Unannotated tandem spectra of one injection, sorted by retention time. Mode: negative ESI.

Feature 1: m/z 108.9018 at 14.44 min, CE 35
{"peak_list": [[50.7470, 84], [60.9657, 100], [65.4139, 92], [70.1818, 82], [71.6994, 87], [76.5606, 98], [84.2115, 99], [89.3666, 92], [92.9782, 100], [104.2174, 94]]}

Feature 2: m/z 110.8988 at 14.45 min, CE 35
{"peak_list": [[50.1896, 80], [52.5109, 92], [55.5730, 93], [78.3762, 97], [86.9398, 95], [89.7982, 100], [92.8457, 88], [96.3947, 86], [109.3471, 82]]}

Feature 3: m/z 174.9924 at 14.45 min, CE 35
{"peak_list": [[59.0135, 100], [67.3880, 17], [70.8417, 16], [96.5184, 19], [100.1402, 18], [138.0778, 21], [142.2371, 17]]}

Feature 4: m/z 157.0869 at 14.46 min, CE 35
{"peak_list": [[59.0135, 100]]}

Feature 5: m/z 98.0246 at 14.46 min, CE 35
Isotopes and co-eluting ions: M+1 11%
{"peak_list": [[57.0229, 54], [58.0101, 52], [78.9587, 100], [94.9901, 49]]}

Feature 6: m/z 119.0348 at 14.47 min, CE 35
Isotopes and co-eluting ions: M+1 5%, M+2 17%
{"peak_list": [[59.0135, 100]]}

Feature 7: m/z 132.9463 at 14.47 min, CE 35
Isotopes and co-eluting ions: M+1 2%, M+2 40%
{"peak_list": [[54.7636, 13], [59.0135, 100], [62.1184, 17], [65.1867, 15], [66.4479, 15], [69.6148, 15], [87.0406, 18], [114.6623, 17], [117.6702, 18]]}

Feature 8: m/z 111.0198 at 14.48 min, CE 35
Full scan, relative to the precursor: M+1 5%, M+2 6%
{"peak_list": [[50.8202, 60], [60.1300, 61], [93.8553, 62], [111.0194, 100]]}

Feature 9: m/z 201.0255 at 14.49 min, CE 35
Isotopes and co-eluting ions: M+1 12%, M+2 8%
{"peak_list": [[59.0135, 100], [107.9864, 9], [179.9580, 8], [183.0168, 7]]}

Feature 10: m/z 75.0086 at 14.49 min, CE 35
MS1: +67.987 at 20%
{"peak_list": [[62.1424, 45], [66.3405, 43], [75.0083, 100]]}

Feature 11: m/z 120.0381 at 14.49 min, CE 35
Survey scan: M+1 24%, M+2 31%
{"peak_list": [[59.0135, 100], [60.0168, 12]]}

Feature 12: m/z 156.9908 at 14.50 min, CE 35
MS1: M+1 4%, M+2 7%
{"peak_list": [[59.0135, 100]]}

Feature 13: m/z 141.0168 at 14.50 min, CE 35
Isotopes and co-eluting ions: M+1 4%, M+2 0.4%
{"peak_list": [[59.0135, 100]]}

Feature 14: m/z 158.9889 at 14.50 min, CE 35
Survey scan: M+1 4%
{"peak_list": [[59.0135, 100], [61.0176, 5]]}

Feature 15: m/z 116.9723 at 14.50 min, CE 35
{"peak_list": [[54.0852, 36], [56.0104, 43], [59.0134, 100], [73.0291, 47], [77.0786, 50], [96.8887, 37]]}

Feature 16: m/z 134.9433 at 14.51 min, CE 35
{"peak_list": [[56.9927, 46], [59.0135, 100], [99.1019, 54]]}

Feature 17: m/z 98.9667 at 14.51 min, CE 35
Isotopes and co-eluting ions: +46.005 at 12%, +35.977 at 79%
{"peak_list": [[59.0134, 39], [60.9926, 100], [68.0394, 26], [93.0731, 27]]}

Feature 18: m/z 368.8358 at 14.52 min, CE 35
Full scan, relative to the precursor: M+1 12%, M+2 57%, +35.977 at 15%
{"peak_list": [[84.0142, 83], [116.9720, 100], [244.2046, 88], [346.9996, 92]]}

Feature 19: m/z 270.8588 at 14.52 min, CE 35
{"peak_list": [[59.0133, 99], [69.0881, 68], [149.9817, 100], [152.0116, 79]]}

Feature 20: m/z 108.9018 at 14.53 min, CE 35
{"peak_list": [[52.2200, 80], [53.3899, 94], [55.0429, 90], [64.8499, 100], [67.5113, 97], [82.3768, 79], [83.8221, 87], [99.7129, 88], [106.0104, 88]]}

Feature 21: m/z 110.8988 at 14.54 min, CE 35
{"peak_list": [[55.2950, 84], [56.6926, 80], [57.1319, 76], [60.3785, 77], [63.3871, 75], [64.5285, 73], [70.5467, 66], [73.9547, 100], [79.1378, 74], [81.4882, 74], [91.2504, 77]]}

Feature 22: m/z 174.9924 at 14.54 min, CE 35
{"peak_list": [[59.0135, 100], [68.2275, 17], [69.1307, 18], [94.9983, 17], [136.7523, 21], [136.8245, 19]]}

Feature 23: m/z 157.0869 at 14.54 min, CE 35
{"peak_list": [[59.0135, 100]]}

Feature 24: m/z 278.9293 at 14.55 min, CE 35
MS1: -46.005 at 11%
{"peak_list": [[59.0136, 100], [62.9290, 23], [65.9332, 17], [118.9385, 18], [141.0165, 22], [149.9972, 35], [150.0036, 21], [175.8424, 21], [273.7515, 19]]}

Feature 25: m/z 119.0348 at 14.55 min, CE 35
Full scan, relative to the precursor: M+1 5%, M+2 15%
{"peak_list": [[59.0135, 100]]}

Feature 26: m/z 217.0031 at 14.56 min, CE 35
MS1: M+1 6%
{"peak_list": [[59.0135, 100], [89.0885, 5], [174.9920, 20], [181.8446, 5]]}

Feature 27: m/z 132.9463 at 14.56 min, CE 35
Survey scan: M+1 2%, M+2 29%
{"peak_list": [[59.0135, 100], [64.4034, 14], [64.6468, 15], [65.2990, 13], [73.4321, 15], [87.7097, 14], [99.7322, 15]]}

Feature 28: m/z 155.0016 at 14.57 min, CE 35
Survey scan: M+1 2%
{"peak_list": [[59.0135, 100]]}

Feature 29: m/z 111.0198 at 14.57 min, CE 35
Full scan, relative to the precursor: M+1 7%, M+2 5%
{"peak_list": [[52.1443, 43], [57.8389, 40], [77.3925, 42], [84.0305, 37], [84.7050, 37], [90.7357, 44], [91.1800, 41], [93.4001, 49], [95.7734, 41], [97.6559, 46], [111.0195, 100]]}

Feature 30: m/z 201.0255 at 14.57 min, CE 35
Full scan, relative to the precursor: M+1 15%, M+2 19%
{"peak_list": [[55.5299, 7], [59.0135, 100], [61.4197, 8], [65.5280, 8], [68.4083, 7], [71.4721, 8], [73.9364, 8], [89.7037, 7], [90.7597, 7], [98.6701, 7], [105.6179, 8], [126.3461, 7], [137.7784, 9], [173.5546, 27]]}

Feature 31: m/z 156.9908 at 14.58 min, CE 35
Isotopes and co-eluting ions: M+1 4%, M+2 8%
{"peak_list": [[59.0135, 100]]}

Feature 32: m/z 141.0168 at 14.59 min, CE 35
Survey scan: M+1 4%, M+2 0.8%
{"peak_list": [[59.0135, 100]]}

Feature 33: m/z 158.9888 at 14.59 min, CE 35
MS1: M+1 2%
{"peak_list": [[59.0135, 100], [61.0176, 6]]}

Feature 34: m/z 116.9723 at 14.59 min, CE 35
{"peak_list": [[59.0133, 100], [66.9848, 43], [73.0290, 49], [75.0083, 67]]}

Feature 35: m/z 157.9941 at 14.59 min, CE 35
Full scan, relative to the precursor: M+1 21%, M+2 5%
{"peak_list": [[59.0135, 100], [60.0169, 30]]}

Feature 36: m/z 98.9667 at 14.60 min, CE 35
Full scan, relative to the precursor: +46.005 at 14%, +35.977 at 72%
{"peak_list": [[51.2678, 22], [55.3901, 23], [55.4326, 22], [59.0134, 54], [60.9927, 100], [95.9158, 23]]}

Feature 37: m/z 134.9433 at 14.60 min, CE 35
{"peak_list": [[59.0134, 100], [75.0538, 34], [108.9158, 38], [120.8948, 34]]}

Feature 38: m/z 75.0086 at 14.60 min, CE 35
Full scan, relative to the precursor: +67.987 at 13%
{"peak_list": [[53.0428, 35], [54.9330, 36], [62.8699, 38], [67.7284, 36], [75.0083, 100]]}

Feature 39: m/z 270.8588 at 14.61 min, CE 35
{"peak_list": [[67.0711, 71], [149.9890, 100], [150.0199, 84], [164.9878, 75], [164.9956, 86], [212.9788, 69], [245.1479, 83]]}

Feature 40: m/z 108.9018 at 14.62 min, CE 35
{"peak_list": [[55.7905, 79], [68.0319, 84], [68.4215, 82], [68.4464, 85], [69.8174, 82], [71.2867, 83], [71.7611, 78], [77.4792, 89], [88.2801, 80], [88.9562, 100]]}

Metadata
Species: Vibrio cholerae
MS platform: Thermo Fusion Orbitrap
Study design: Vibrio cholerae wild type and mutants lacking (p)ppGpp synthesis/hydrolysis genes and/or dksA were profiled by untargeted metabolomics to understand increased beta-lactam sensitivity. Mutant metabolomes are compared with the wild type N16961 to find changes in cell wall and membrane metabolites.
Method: hilic neg
Strain: N16961 background
Material: bacterial cells
Run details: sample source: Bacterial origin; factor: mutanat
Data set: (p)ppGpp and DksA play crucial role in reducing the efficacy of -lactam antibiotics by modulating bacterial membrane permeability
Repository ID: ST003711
